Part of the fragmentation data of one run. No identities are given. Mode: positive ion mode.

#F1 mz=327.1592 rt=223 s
122.0380: 0.11
135.0829: 0.11
162.1134: 0.16
199.0750: 0.15
201.0575: 0.10
225.0869: 0.13
225.8948: 0.12
240.0815: 0.11
241.0499: 0.22
241.0741: 0.19
249.0527: 0.12
249.0933: 0.11
254.0768: 0.14
255.0674: 0.18
256.0717: 0.12
259.0932: 0.30
269.2113: 0.15
271.0996: 0.32
272.1060: 0.12
283.0986: 0.11
286.1153: 0.16
293.0891: 0.18
295.1481: 0.17
297.1145: 0.51
298.1131: 0.12
325.1051: 0.16
325.1300: 0.12
327.1565: 1.00

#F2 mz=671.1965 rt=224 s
137.0613: 0.14
148.0502: 0.07
177.0543: 0.16
201.0575: 0.39
207.0681: 0.20
262.0628: 0.07
263.0712: 0.08
265.0851: 0.07
277.0801: 0.08
290.0522: 0.12
305.0822: 0.42
306.0840: 0.11
307.0994: 0.14
325.1081: 0.95
326.1108: 0.15
337.1064: 0.81
338.1177: 0.12
355.0775: 0.12
355.1170: 1.00
356.1236: 0.26
357.1573: 0.09
362.0929: 0.10
369.1256: 0.09
416.1474: 0.07
469.1501: 0.07
481.1604: 0.07
517.1708: 0.21
518.1768: 0.16

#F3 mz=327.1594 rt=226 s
137.0609: 0.04
154.0495: 0.04
155.0891: 0.07
173.0584: 0.07
189.0468: 0.04
206.0899: 0.06
209.0506: 0.07
217.0539: 0.09
220.0983: 0.05
226.0532: 0.04
239.0691: 0.10
241.0482: 0.07
243.0609: 0.06
255.0674: 0.05
256.0697: 0.07
256.0954: 0.05
261.0518: 0.06
271.0534: 0.04
271.0947: 0.34
285.1109: 0.18
286.1170: 0.08
287.1281: 0.05
297.1145: 0.26
299.0555: 0.07
303.1303: 0.04
305.1206: 0.05
325.2041: 0.10
327.1615: 1.00

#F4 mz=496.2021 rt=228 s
105.0324: 0.08
167.0705: 0.09
184.0794: 0.07
251.0719: 0.11
277.7502: 0.09
291.0970: 0.12
323.0859: 0.10
335.1761: 0.10
351.1320: 0.09
364.9093: 0.07
381.0665: 0.09
381.1689: 0.45
391.1950: 0.13
399.1730: 0.33
400.1776: 0.10
409.1524: 0.13
433.1639: 0.08
433.1993: 0.27
442.7847: 0.09
449.2041: 0.08
451.2058: 0.66
452.2185: 0.27
455.2070: 0.09
459.1828: 0.13
459.2293: 0.12
477.1885: 0.71
478.1965: 0.09
496.2053: 1.00

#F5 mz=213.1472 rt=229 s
97.0668: 0.05
109.1009: 0.05
125.9867: 0.14
143.9966: 0.21
149.1335: 0.05
162.0139: 0.10
169.0634: 0.05
198.1962: 0.05
207.9964: 0.05
213.1466: 1.00

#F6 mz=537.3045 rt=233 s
134.1075: 0.13
145.1021: 0.24
159.1183: 0.15
169.1024: 0.15
171.1171: 0.28
173.1349: 0.22
193.1209: 0.14
199.1486: 0.18
201.0580: 0.14
227.1423: 0.20
231.1354: 0.20
233.1584: 0.14
253.1581: 0.13
299.0808: 0.15
325.2237: 0.15
377.2480: 0.18
381.2377: 0.35
395.2609: 0.16
423.2463: 0.15
441.2568: 0.22
459.2732: 1.00
460.2712: 0.25
461.2794: 0.14
477.2863: 0.14
478.2883: 0.16
496.2868: 0.13
498.4974: 0.14
519.2908: 0.21

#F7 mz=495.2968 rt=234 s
121.0986: 0.21
145.1087: 0.14
147.1149: 0.20
150.1419: 0.12
161.1314: 0.15
173.1362: 0.22
175.1567: 0.11
183.1151: 0.13
198.1389: 0.14
199.1573: 0.13
242.2035: 0.11
288.2028: 0.15
293.1674: 0.12
309.2042: 0.14
327.2319: 0.11
371.2552: 0.18
373.2364: 0.22
374.2557: 0.21
381.2442: 0.13
383.6689: 0.14
389.2635: 0.17
391.2507: 0.26
417.2652: 0.32
435.2715: 1.00
436.2826: 0.14
459.2737: 0.16
460.2761: 0.12
495.2982: 0.94

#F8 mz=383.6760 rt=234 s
139.0367: 0.02
171.9501: 0.02
173.0273: 0.02
190.0785: 0.03
196.0826: 0.03
217.0596: 0.02
225.1073: 0.02
229.0495: 0.02
229.0991: 0.02
237.1174: 0.02
248.1053: 0.02
256.0656: 0.02
273.0975: 0.02
286.1469: 0.02
300.0923: 0.02
310.9314: 0.02
313.1394: 0.04
314.1399: 0.02
317.6570: 0.02
354.6764: 0.02
357.0382: 0.02
360.6790: 0.03
361.1732: 0.03
374.6721: 0.08
376.1929: 0.02
376.6825: 0.02
377.1614: 0.02
383.6775: 1.00

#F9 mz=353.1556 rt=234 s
135.0025: 0.06
139.1099: 0.07
185.0444: 0.07
188.0840: 0.08
195.0865: 0.07
201.0562: 0.07
203.1807: 0.08
205.0664: 0.12
207.0580: 0.06
214.1508: 0.07
221.0646: 0.07
233.0540: 0.08
233.1870: 0.04
234.0678: 0.06
245.0570: 0.05
264.0822: 0.05
290.0528: 0.06
298.1205: 0.07
305.0760: 0.05
313.1705: 0.09
322.0888: 0.05
323.0935: 0.05
325.1126: 0.08
334.0177: 0.07
337.1088: 0.18
338.1109: 0.09
351.1388: 0.08
353.1575: 1.00

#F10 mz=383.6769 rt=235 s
86.0993: 0.01
130.0671: 0.01
136.0788: 0.02
178.0275: 0.01
182.0849: 0.01
190.0506: 0.02
217.0872: 0.01
225.0935: 0.01
227.1029: 0.01
240.0933: 0.02
260.1340: 0.01
265.1331: 0.01
281.0559: 0.01
306.1399: 0.02
313.1400: 0.03
314.1364: 0.01
326.1375: 0.01
340.1697: 0.01
354.6758: 0.02
360.6795: 0.03
365.6623: 0.01
368.6714: 0.10
369.1807: 0.01
369.6765: 0.01
374.6711: 0.20
375.1705: 0.05
376.6769: 0.01
383.6777: 1.00

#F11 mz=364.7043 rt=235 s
86.0972: 1.00
87.0983: 0.10
98.0588: 0.08
109.1001: 0.12
126.0536: 0.15
136.0754: 0.42
138.1291: 0.11
140.0697: 0.09
157.1040: 0.17
160.0725: 0.11
167.0789: 0.13
173.9842: 0.09
185.0931: 0.10
185.1351: 0.09
195.1022: 0.09
214.1190: 0.11
224.1067: 0.11
239.9551: 0.15
242.1214: 0.14
275.2068: 0.10
280.1092: 0.16
282.1492: 0.11
327.1873: 0.11
327.6815: 0.09
339.1625: 0.11
340.1834: 0.15
363.0920: 0.09
364.7058: 0.14

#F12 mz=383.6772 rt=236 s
130.0669: 0.05
162.0656: 0.02
173.9869: 0.02
232.0567: 0.02
234.1346: 0.02
241.1181: 0.04
250.1202: 0.03
263.1238: 0.02
266.1239: 0.02
277.1134: 0.02
298.1260: 0.05
298.1521: 0.03
313.1411: 0.03
313.3427: 0.02
318.1266: 0.02
321.0908: 0.02
328.0637: 0.02
352.6642: 0.02
354.6791: 0.06
361.1740: 0.03
361.6715: 0.02
368.1331: 0.02
368.6715: 0.10
369.6762: 0.02
370.1862: 0.04
374.6743: 0.12
375.1760: 0.10
383.6754: 1.00

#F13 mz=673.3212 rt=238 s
133.1017: 0.09
137.0608: 0.07
145.1046: 0.07
157.1058: 0.08
175.1189: 0.09
183.1171: 0.10
195.1192: 0.10
198.1365: 0.09
209.1354: 0.08
211.1503: 0.13
225.1721: 0.14
283.1720: 0.08
325.2191: 0.39
326.2208: 0.20
331.2130: 0.10
351.2303: 0.08
355.1154: 0.09
393.2386: 0.11
429.2369: 0.11
447.2914: 0.13
465.3049: 0.48
466.3055: 0.17
533.2377: 1.00
534.2390: 0.35
535.2452: 0.09
569.2684: 0.08
569.3122: 0.11
673.3135: 0.25

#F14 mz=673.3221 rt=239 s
119.0934: 0.07
136.1160: 0.07
177.0609: 0.07
183.1174: 0.14
195.1188: 0.19
195.1390: 0.11
203.0905: 0.11
207.0659: 0.17
226.1334: 0.10
237.1604: 0.10
283.1820: 0.15
295.1683: 0.14
309.1890: 0.10
314.1999: 0.07
325.2155: 0.52
337.1023: 0.08
339.1259: 0.09
357.1294: 0.08
359.2392: 0.09
395.2557: 0.10
398.2605: 0.07
429.2446: 0.09
447.2961: 0.16
465.2976: 0.43
533.2393: 1.00
534.2408: 0.14
569.3105: 0.11
570.3036: 0.10

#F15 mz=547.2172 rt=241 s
221.1311: 0.10
295.0990: 0.09
307.1656: 0.11
319.1246: 0.09
325.1576: 0.10
335.1663: 0.17
337.1064: 0.10
353.1776: 0.11
377.1756: 0.16
387.1627: 0.15
391.1571: 0.13
405.1732: 0.21
409.1675: 0.15
413.1977: 0.24
423.1778: 0.29
427.1801: 0.18
433.1695: 0.28
441.1881: 0.14
445.1817: 0.30
446.1913: 0.13
451.1757: 0.26
452.1789: 0.15
469.1884: 0.35
470.1912: 0.14
487.1965: 0.36
505.2034: 0.15
526.9938: 0.10
547.2175: 1.00

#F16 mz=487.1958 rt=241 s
173.0997: 0.26
181.1012: 0.26
193.1040: 0.27
205.0945: 0.36
209.1318: 0.28
221.1307: 0.28
227.1080: 0.23
259.1041: 0.32
273.1635: 0.35
303.1788: 0.28
309.1519: 0.24
335.1280: 0.27
349.1792: 0.52
361.1820: 0.23
365.1749: 0.27
367.1916: 0.32
377.1662: 0.24
387.1584: 0.27
395.1862: 0.31
405.1687: 0.23
413.1987: 0.24
423.1100: 0.25
423.1844: 0.62
425.1929: 0.31
433.1626: 0.33
441.2094: 0.51
469.1844: 0.41
487.2009: 1.00

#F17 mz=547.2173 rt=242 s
165.0695: 0.12
185.0949: 0.11
321.1460: 0.15
335.1621: 0.19
359.1642: 0.16
363.1547: 0.11
373.1505: 0.11
377.1739: 0.12
381.1703: 0.20
387.1633: 0.15
391.1550: 0.13
399.1728: 0.13
405.1688: 0.21
409.1689: 0.18
413.1985: 0.26
415.1511: 0.12
423.1780: 0.36
427.1758: 0.20
433.1668: 0.34
441.1968: 0.15
445.1891: 0.30
451.1718: 0.47
452.1812: 0.13
469.1825: 0.38
470.1874: 0.13
487.2003: 0.45
505.2003: 0.11
547.2177: 1.00

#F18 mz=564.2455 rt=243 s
149.1048: 0.19
177.0499: 0.18
187.1104: 0.19
216.8783: 0.14
224.0720: 0.15
225.1266: 0.27
230.0833: 0.23
231.1027: 0.15
241.0760: 0.19
261.1747: 0.15
267.1341: 0.26
277.0859: 0.16
294.1630: 0.15
335.1605: 0.17
337.1154: 0.54
348.1266: 0.19
385.1353: 0.24
397.1417: 0.16
415.3066: 0.17
439.0507: 0.14
445.1944: 0.33
451.1765: 0.31
459.9897: 0.15
469.1926: 0.18
487.1898: 0.54
533.9871: 0.19
547.2245: 0.22
564.2404: 1.00

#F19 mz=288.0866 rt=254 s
159.0466: 0.08
186.1181: 0.08
201.0690: 0.12
204.9968: 0.08
212.0349: 0.08
220.8980: 0.07
229.0476: 0.15
229.0945: 0.12
240.9211: 0.08
243.0955: 0.07
244.0531: 0.08
245.0557: 0.09
263.9495: 0.09
267.0940: 0.17
271.9452: 0.10
272.0475: 0.09
273.0627: 0.51
273.9546: 0.11
281.8980: 0.07
288.0839: 1.00

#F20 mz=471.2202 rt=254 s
95.0136: 0.02
101.0630: 0.02
108.8607: 0.02
129.0532: 0.03
141.0943: 0.02
161.0603: 0.03
169.0858: 0.03
171.0860: 0.02
175.0868: 0.03
181.0963: 0.02
201.0084: 0.02
226.9545: 0.03
227.0251: 0.02
227.0864: 0.08
240.1181: 0.02
245.1314: 0.04
264.1130: 0.02
267.1255: 0.13
269.1185: 0.02
283.0618: 0.04
295.0973: 0.03
390.0165: 0.02
426.6581: 0.04
427.2197: 0.03
455.2199: 0.02
461.2098: 0.02
469.0244: 0.04
471.2156: 1.00

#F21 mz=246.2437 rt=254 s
84.9576: 0.05
129.0699: 0.03
131.0508: 0.15
134.0576: 0.03
161.0638: 0.05
175.0365: 0.04
176.0437: 0.03
176.9791: 0.05
177.0401: 0.03
187.0390: 0.13
189.0532: 0.09
190.0556: 0.03
192.0464: 0.09
198.9285: 0.04
203.0760: 0.04
213.0551: 0.04
217.0002: 0.03
221.0383: 0.10
228.2296: 0.03
229.0896: 0.13
229.2326: 0.04
243.0991: 0.03
246.2449: 1.00

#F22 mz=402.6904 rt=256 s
130.0659: 0.19
131.0688: 0.01
170.0611: 0.02
177.0131: 0.01
192.0326: 0.01
212.0900: 0.01
212.8933: 0.01
218.0911: 0.01
227.1175: 0.01
266.1265: 0.01
271.1174: 0.01
282.0799: 0.01
298.1503: 0.01
300.0960: 0.01
327.1280: 0.02
337.1569: 0.01
338.1670: 0.03
338.6546: 0.01
339.1628: 0.03
343.8788: 0.01
353.1640: 0.02
360.6923: 0.02
366.1599: 0.01
367.1552: 0.01
368.1877: 0.01
388.6894: 0.02
396.1984: 0.02
402.6915: 1.00

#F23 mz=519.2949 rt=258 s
107.0892: 0.22
135.1140: 0.19
145.0992: 0.33
147.1127: 0.36
165.0920: 0.21
171.1219: 0.33
185.0734: 0.26
185.1378: 0.24
197.1345: 0.24
199.1498: 0.26
211.1514: 0.29
231.1351: 0.28
233.1179: 0.18
263.1973: 0.18
271.1645: 0.25
327.2319: 0.49
355.2163: 0.16
367.2648: 0.16
381.2408: 0.16
382.2448: 0.17
395.2624: 0.20
413.2667: 0.20
423.2407: 0.19
441.2681: 0.58
442.2740: 0.35
459.2723: 1.00
460.2711: 0.21
501.2780: 0.37

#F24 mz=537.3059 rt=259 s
119.0888: 0.13
131.0874: 0.16
133.1028: 0.17
143.0826: 0.11
147.1197: 0.15
187.1447: 0.29
191.1091: 0.24
195.1150: 0.20
197.1343: 0.22
209.1238: 0.11
221.1170: 0.13
223.1465: 0.13
267.2103: 0.18
313.1848: 0.22
355.2330: 0.20
357.2285: 0.15
373.2361: 0.32
375.2177: 0.18
387.2528: 0.15
399.2537: 0.19
417.2621: 0.29
418.2760: 0.16
435.2587: 0.11
442.2697: 0.13
477.2838: 1.00
478.2920: 0.23
479.3012: 0.22
537.3115: 0.66

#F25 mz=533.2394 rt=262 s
133.0693: 0.15
141.0715: 0.18
153.0928: 0.17
161.0587: 0.28
167.1120: 0.16
175.0797: 0.25
187.0750: 0.21
197.0962: 0.16
199.1121: 0.18
203.1469: 0.20
209.0928: 0.17
216.0982: 0.16
225.0938: 0.26
275.1440: 0.21
302.2814: 0.19
313.1245: 0.16
331.1403: 0.28
339.1781: 0.17
367.1926: 0.21
369.1729: 0.25
369.2075: 0.22
385.1942: 0.16
417.2571: 0.29
455.2063: 0.45
473.2125: 0.22
477.2852: 0.20
515.2218: 0.28
533.2399: 1.00

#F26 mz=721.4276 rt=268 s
185.0908: 0.13
203.1014: 0.05
205.0985: 0.10
221.1259: 0.16
288.1392: 0.06
306.1466: 0.15
307.1487: 0.05
389.1810: 0.06
419.2303: 0.09
555.2920: 0.09
573.3067: 0.18
574.3008: 0.05
591.3118: 0.11
592.3188: 0.05
597.3269: 0.05
638.3367: 0.08
654.3536: 0.11
658.4055: 0.05
659.3758: 0.06
668.3689: 0.10
682.3541: 0.17
686.3929: 0.10
687.3932: 0.07
704.3984: 1.00
705.4005: 0.57
706.4065: 0.12
708.3712: 0.09
719.1918: 0.05

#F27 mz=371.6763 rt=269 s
100.0824: 0.04
114.0899: 0.05
117.0342: 0.03
196.0661: 0.03
197.0932: 0.05
222.0856: 0.06
223.0950: 0.04
233.1112: 0.04
240.1083: 0.04
259.1039: 0.03
314.1609: 0.03
326.6616: 0.04
327.1001: 0.03
327.2253: 0.04
328.1516: 0.09
335.6653: 0.08
336.1865: 0.04
340.6532: 0.06
341.1522: 0.03
349.6649: 0.20
350.1700: 0.06
351.1836: 0.04
354.1724: 0.04
358.0130: 0.04
360.0932: 0.04
362.6793: 0.04
363.1827: 0.05
371.6740: 1.00

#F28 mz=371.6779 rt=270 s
145.0294: 0.13
177.0542: 0.15
187.0957: 0.09
195.0839: 0.10
197.0689: 0.08
200.0276: 0.13
204.9342: 0.09
215.0426: 0.08
259.0633: 0.08
284.1401: 0.10
285.1426: 0.09
299.0683: 0.09
299.1352: 0.08
314.0787: 0.10
327.1589: 0.24
327.6523: 0.09
329.1017: 0.13
343.0800: 1.00
344.0833: 0.14
345.0850: 0.11
350.1790: 0.10
357.1085: 0.08
357.9957: 0.09
358.0974: 0.17
360.0865: 0.13
363.6699: 0.10
370.0479: 0.09
371.6826: 0.63

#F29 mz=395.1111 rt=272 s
125.0212: 0.05
129.0683: 0.08
140.9859: 0.06
149.0267: 0.08
161.0976: 0.05
177.0624: 0.10
182.1068: 0.07
207.0363: 0.03
222.0202: 0.06
227.0420: 0.07
254.0025: 0.05
269.0336: 0.05
276.9199: 0.04
287.0391: 0.07
329.1786: 0.04
337.1080: 0.08
337.1365: 0.06
347.1866: 0.05
349.1847: 0.05
356.9380: 0.08
358.9417: 0.07
365.0631: 0.17
366.0716: 0.08
379.0775: 0.07
393.0984: 0.04
393.1311: 0.04
393.3561: 0.06
395.1077: 1.00

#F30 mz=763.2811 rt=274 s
99.0428: 0.11
109.0264: 0.12
127.0382: 0.34
161.0602: 0.31
175.0756: 0.18
177.1018: 0.09
205.0548: 0.16
211.1468: 0.12
215.1104: 0.13
231.0507: 0.53
243.1391: 0.10
245.1188: 0.18
321.1802: 0.11
359.1820: 0.13
363.1956: 0.10
385.1227: 0.10
393.2063: 0.41
409.2060: 0.14
411.2253: 0.26
412.2144: 0.15
419.1961: 0.20
433.1997: 0.11
437.1903: 0.20
438.2095: 0.13
455.2065: 0.21
471.2448: 0.15
515.2245: 1.00
516.2245: 0.36

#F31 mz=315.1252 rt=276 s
105.0329: 0.03
127.0948: 0.05
133.0622: 0.05
149.0620: 1.00
150.0647: 0.09
152.9940: 0.03
169.0108: 0.05
169.0658: 0.05
177.0207: 0.05
216.0956: 0.11
216.1420: 0.04
218.0262: 0.04
219.0700: 0.06
220.0909: 0.07
225.0453: 0.07
225.0897: 0.06
228.1792: 0.05
240.9783: 0.06
245.0842: 0.05
264.8635: 0.06
269.1200: 0.04
275.7672: 0.02
282.0964: 0.14
295.1199: 0.05
313.0902: 0.06
313.1444: 0.10

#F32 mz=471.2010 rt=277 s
118.0851: 0.38
123.1151: 0.35
135.0821: 0.56
149.1308: 0.43
161.0577: 0.92
163.1487: 0.49
173.1326: 0.38
187.0775: 0.32
197.1395: 0.49
205.0527: 0.43
211.0833: 0.35
223.1170: 0.32
239.0898: 0.38
253.1294: 0.32
267.1719: 0.34
297.1478: 0.39
307.1646: 0.45
327.1565: 0.44
341.0007: 0.33
351.1796: 0.35
365.1738: 0.36
367.1914: 0.36
369.2047: 1.00
413.1933: 0.62
425.1961: 0.83
427.2092: 0.75
455.2072: 0.38
471.2050: 0.65

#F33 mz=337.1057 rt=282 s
90.9795: 0.04
98.9750: 0.04
158.0118: 0.04
161.1347: 0.05
173.0620: 0.04
195.1236: 0.07
201.0460: 0.05
215.1418: 0.05
219.1377: 0.07
221.0834: 0.05
229.0150: 0.06
232.0242: 0.04
238.0791: 0.07
243.0959: 0.14
264.1062: 0.06
265.0739: 0.05
273.1205: 0.04
282.0914: 0.13
283.0846: 0.08
291.0948: 0.07
294.0993: 0.08
296.1513: 0.06
296.1931: 0.06
306.1241: 0.05
307.0546: 0.05
316.8947: 0.05
324.1243: 0.08
337.1024: 1.00

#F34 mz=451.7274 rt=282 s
86.0751: 0.05
126.9476: 0.03
170.1127: 0.03
193.1065: 0.04
197.0673: 0.05
199.0385: 0.03
200.0849: 0.03
210.0830: 0.05
223.1386: 0.03
224.1699: 0.05
227.1166: 0.03
235.0786: 0.03
255.1021: 0.03
267.1446: 0.04
284.1184: 0.03
305.1435: 0.04
313.1979: 0.03
324.6773: 0.03
352.6709: 0.04
362.1298: 0.03
366.0998: 0.03
366.6877: 0.06
381.7010: 0.04
388.1851: 0.03
409.1539: 0.04
438.2198: 0.04
450.1268: 0.03
451.7292: 1.00

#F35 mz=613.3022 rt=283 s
112.1132: 0.08
120.0836: 0.11
140.0679: 0.21
145.0901: 0.08
167.1168: 0.09
191.0642: 0.09
202.8930: 0.11
258.1652: 0.18
259.0970: 0.09
283.1193: 0.08
309.1189: 0.10
327.2187: 0.10
344.0842: 0.08
412.1524: 0.08
413.1216: 0.08
418.1887: 0.08
419.9978: 0.08
423.1177: 0.08
428.6819: 0.09
429.2072: 0.13
472.1675: 0.09
515.2723: 0.09
519.5735: 0.08
551.1323: 0.08
572.9828: 0.09
575.3146: 0.09
594.2097: 0.12
613.2975: 1.00

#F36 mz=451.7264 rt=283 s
149.0117: 0.03
161.0587: 0.04
193.0936: 0.02
226.0860: 0.03
240.1041: 0.02
250.0861: 0.02
279.1429: 0.02
285.1297: 0.02
285.1804: 0.02
287.1334: 0.03
318.1558: 0.02
328.6765: 0.03
345.6808: 0.02
352.6744: 0.02
353.1786: 0.02
362.1777: 0.02
366.1642: 0.02
385.1871: 0.03
389.1985: 0.02
407.2015: 0.04
407.6838: 0.03
409.0806: 0.02
409.6968: 0.03
419.1161: 0.02
437.7310: 0.11
438.2308: 0.03
444.8313: 0.04
451.7272: 1.00

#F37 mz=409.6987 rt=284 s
86.0975: 0.01
130.0654: 0.13
131.0652: 0.01
170.0606: 0.02
171.0663: 0.01
221.1210: 0.01
291.1057: 0.01
303.2974: 0.01
308.1501: 0.01
325.1869: 0.01
331.6699: 0.02
338.1632: 0.01
338.6666: 0.01
339.1395: 0.01
345.1684: 0.03
347.1802: 0.01
352.1313: 0.01
352.1657: 0.01
353.1654: 0.01
360.1859: 0.05
360.6686: 0.01
361.1946: 0.01
374.1805: 0.02
387.1937: 0.01
387.7189: 0.01
395.6989: 0.03
396.2013: 0.01
409.6991: 1.00

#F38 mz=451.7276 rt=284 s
184.0912: 0.04
213.0763: 0.03
235.0910: 0.04
243.1058: 0.04
264.1018: 0.04
269.1371: 0.03
279.1286: 0.04
287.1318: 0.06
296.1400: 0.04
310.1492: 0.03
315.6652: 0.04
318.1367: 0.04
341.1762: 0.03
341.6762: 0.04
343.6814: 0.04
359.2487: 0.06
368.6867: 0.04
381.6857: 0.04
382.6658: 0.05
388.1900: 0.05
402.2009: 0.06
402.2535: 0.03
402.6963: 0.03
402.7359: 0.05
437.7156: 0.04
438.2370: 0.04
444.7484: 0.04
451.7282: 1.00

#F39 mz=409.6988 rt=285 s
130.0634: 0.12
131.0740: 0.02
151.0490: 0.01
170.0594: 0.02
206.1192: 0.01
212.0894: 0.02
216.0657: 0.01
218.0704: 0.01
243.0973: 0.02
267.1364: 0.02
296.1194: 0.01
311.1149: 0.02
338.1518: 0.01
339.1580: 0.02
345.1698: 0.05
352.1229: 0.02
354.1082: 0.02
360.1801: 0.03
367.1703: 0.02
367.2531: 0.01
370.1366: 0.01
373.6863: 0.01
390.7178: 0.02
395.6547: 0.01
395.7019: 0.02
396.2091: 0.01
402.6832: 0.01
409.6971: 1.00

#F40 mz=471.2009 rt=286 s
121.0993: 0.14
135.0748: 0.09
159.0421: 0.12
159.0792: 0.12
161.0617: 0.50
162.0667: 0.14
173.0969: 0.12
175.1145: 0.17
182.0724: 0.12
185.0922: 0.11
193.0917: 0.11
197.0609: 0.11
213.0901: 0.16
263.1062: 0.09
267.1400: 0.18
295.1276: 0.12
321.1778: 0.12
353.1668: 0.14
356.2066: 0.09
367.1889: 0.12
368.1894: 0.13
381.0221: 0.10
383.2305: 0.11
409.2023: 0.09
412.4556: 0.10
425.1993: 0.39
427.2129: 0.17
471.1967: 1.00

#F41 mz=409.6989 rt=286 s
82.9445: 0.05
119.0470: 0.07
170.9962: 0.07
215.0697: 0.05
216.0617: 0.09
223.1282: 0.05
230.0806: 0.07
231.0785: 0.08
235.0836: 0.06
247.1589: 0.07
250.9827: 0.06
284.9570: 0.07
285.0737: 0.06
292.1401: 0.07
292.9048: 0.06
306.0675: 0.06
307.0829: 0.09
307.1769: 0.07
308.9718: 0.07
350.9607: 0.05
351.1039: 0.09
360.6794: 0.11
373.6962: 0.07
387.2667: 0.08
388.3009: 0.10
391.1972: 0.12
396.2018: 0.15
409.6971: 1.00

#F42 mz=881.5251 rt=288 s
141.1116: 0.07
148.9603: 0.07
169.0915: 0.07
217.1360: 0.09
218.1344: 0.08
240.1370: 0.09
266.1478: 0.34
289.0557: 0.06
337.1976: 0.12
388.1978: 0.07
422.2717: 0.09
428.9865: 0.07
450.2711: 0.20
451.2710: 0.10
493.3102: 0.11
521.3068: 0.21
576.3183: 0.08
581.3024: 0.13
582.3099: 0.07
620.3752: 0.13
740.8472: 0.07
765.3647: 0.06
765.4092: 0.08
864.4989: 1.00
864.9548: 0.07
865.4108: 0.10
865.5018: 0.54
866.4963: 0.07

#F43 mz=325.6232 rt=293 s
96.0908: 0.20
111.0810: 0.20
154.9918: 0.27
155.9658: 0.30
181.0643: 0.23
183.1020: 0.19
195.0808: 0.21
203.0383: 0.41
213.0575: 0.23
223.0815: 0.22
239.0695: 0.29
241.0485: 0.88
250.0439: 0.21
253.1262: 0.57
259.0945: 0.47
264.9530: 0.21
271.1026: 0.83
281.0874: 0.23
285.0688: 0.26
285.1060: 0.56
293.0788: 0.35
295.0818: 0.20
297.1115: 0.33
302.0641: 0.38
302.0934: 1.00
303.0814: 0.27
318.9215: 0.31
321.0757: 0.31

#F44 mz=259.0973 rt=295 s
91.0673: 0.02
131.0559: 0.02
144.0539: 0.02
170.0739: 0.03
177.0543: 0.02
189.0553: 0.03
201.0524: 0.05
202.0272: 0.03
202.0916: 0.03
203.0623: 0.02
205.0520: 0.05
214.0995: 0.02
215.1595: 0.02
217.0491: 0.07
217.9276: 0.01
218.0500: 0.03
226.0639: 0.02
227.0693: 0.11
228.0769: 0.02
229.0509: 0.28
231.0237: 0.02
243.0661: 0.02
243.1013: 0.04
244.0568: 0.02
244.0767: 0.04
244.1975: 0.02
245.0832: 0.02
259.0990: 1.00

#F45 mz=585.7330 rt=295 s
130.0661: 0.08
143.0735: 0.05
156.0561: 0.05
159.0957: 0.15
164.9187: 0.07
186.1036: 0.05
207.0673: 0.05
265.0530: 0.04
314.3890: 0.04
322.1314: 0.08
327.1521: 0.04
341.2123: 0.04
378.1492: 0.04
378.6687: 0.04
385.0170: 0.04
392.6567: 0.04
408.1405: 0.07
423.1986: 0.04
450.1721: 0.08
450.6711: 0.04
454.1844: 0.05
481.0041: 0.04
500.6865: 0.05
521.1882: 0.06
527.2010: 0.06
529.1816: 0.04
545.1312: 0.04
585.7347: 1.00

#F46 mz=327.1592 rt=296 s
127.0305: 0.06
134.1025: 0.04
179.0881: 0.04
183.0830: 0.06
186.0602: 0.04
197.0588: 0.04
197.0918: 0.04
201.0642: 0.04
203.0396: 0.04
210.0718: 0.05
213.0508: 0.05
225.0919: 0.04
226.9294: 0.06
229.0475: 0.04
234.9885: 0.08
239.0691: 0.16
240.0756: 0.12
241.0506: 0.06
242.0464: 0.04
243.0668: 0.04
247.0305: 0.04
253.0875: 0.04
256.0712: 0.04
270.3077: 0.05
271.0924: 0.10
285.1095: 0.09
297.1100: 0.26
327.1615: 1.00

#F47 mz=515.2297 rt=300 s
121.0270: 0.11
133.0496: 0.13
137.0975: 0.13
161.0597: 0.56
185.1313: 0.23
187.0735: 0.16
191.0876: 0.14
195.1175: 0.11
211.0775: 0.11
215.1064: 0.21
219.0656: 0.18
235.1139: 0.21
252.1041: 0.11
259.1152: 0.11
266.1435: 0.12
266.1618: 0.11
267.1131: 0.12
273.1499: 0.11
291.1387: 0.11
293.1204: 0.13
303.1217: 0.13
307.1326: 0.14
313.0944: 0.12
333.1440: 0.14
349.1339: 0.16
411.2116: 0.17
455.2062: 0.29
515.2304: 1.00

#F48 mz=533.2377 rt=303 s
95.0489: 0.11
161.0601: 0.34
178.1358: 0.07
187.0741: 0.12
187.1145: 0.09
191.1038: 0.08
197.0974: 0.09
215.1070: 0.14
243.1037: 0.16
249.1115: 0.11
321.1870: 0.09
367.1939: 0.08
369.2013: 0.23
370.2130: 0.10
391.1934: 0.17
395.1831: 0.10
401.1739: 0.08
411.2188: 0.25
413.1913: 0.16
429.2314: 0.17
431.2031: 0.15
437.1986: 0.13
455.2092: 0.37
456.2043: 0.10
471.2467: 0.08
515.2299: 0.65
516.2351: 0.22
533.2346: 1.00

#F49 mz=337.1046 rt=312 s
80.9507: 0.05
98.9775: 0.12
131.0833: 0.04
140.0047: 0.06
168.0555: 0.06
176.0239: 0.09
191.0381: 0.04
197.1314: 0.07
212.0955: 0.06
227.0977: 0.06
230.1114: 0.05
231.1674: 0.06
250.9381: 0.05
268.9554: 0.05
270.1889: 0.07
277.1469: 0.04
285.1138: 0.05
285.8788: 0.08
289.1061: 0.04
295.8001: 0.04
310.2379: 0.10
313.0942: 0.05
319.1968: 0.06
323.1159: 0.05
324.0570: 0.05
327.1217: 0.07
332.8836: 0.04
337.1079: 1.00

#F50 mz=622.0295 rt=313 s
185.9498: 0.09
187.0167: 0.07
217.0092: 0.08
224.9791: 0.07
225.9250: 0.14
245.1000: 0.08
246.9855: 0.08
251.1510: 0.09
268.9488: 0.07
270.9806: 0.12
309.9494: 0.08
351.9316: 0.10
365.1223: 0.06
373.9570: 0.10
375.9582: 0.09
384.1674: 0.08
384.6505: 0.07
396.1265: 0.08
415.9687: 0.12
419.1902: 0.07
425.1169: 0.08
457.8401: 0.07
463.2173: 0.07
477.9972: 0.12
505.1107: 0.08
537.2046: 0.10
553.6630: 0.08
622.0215: 1.00

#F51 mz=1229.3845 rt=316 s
395.0716: 0.06
410.0963: 0.04
425.1213: 1.00
426.1236: 0.19
427.1280: 0.04
443.1314: 0.02
827.2516: 0.31
828.2513: 0.11
829.2536: 0.03

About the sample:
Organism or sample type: Citrus sinensis
MS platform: maXis 4G
Preparation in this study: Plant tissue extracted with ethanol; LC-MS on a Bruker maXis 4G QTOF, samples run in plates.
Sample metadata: health: Unclassified; genotype: rootstock: Swingle; material: Budwood; hlb disease rating: 2; strain: Valencia
Title: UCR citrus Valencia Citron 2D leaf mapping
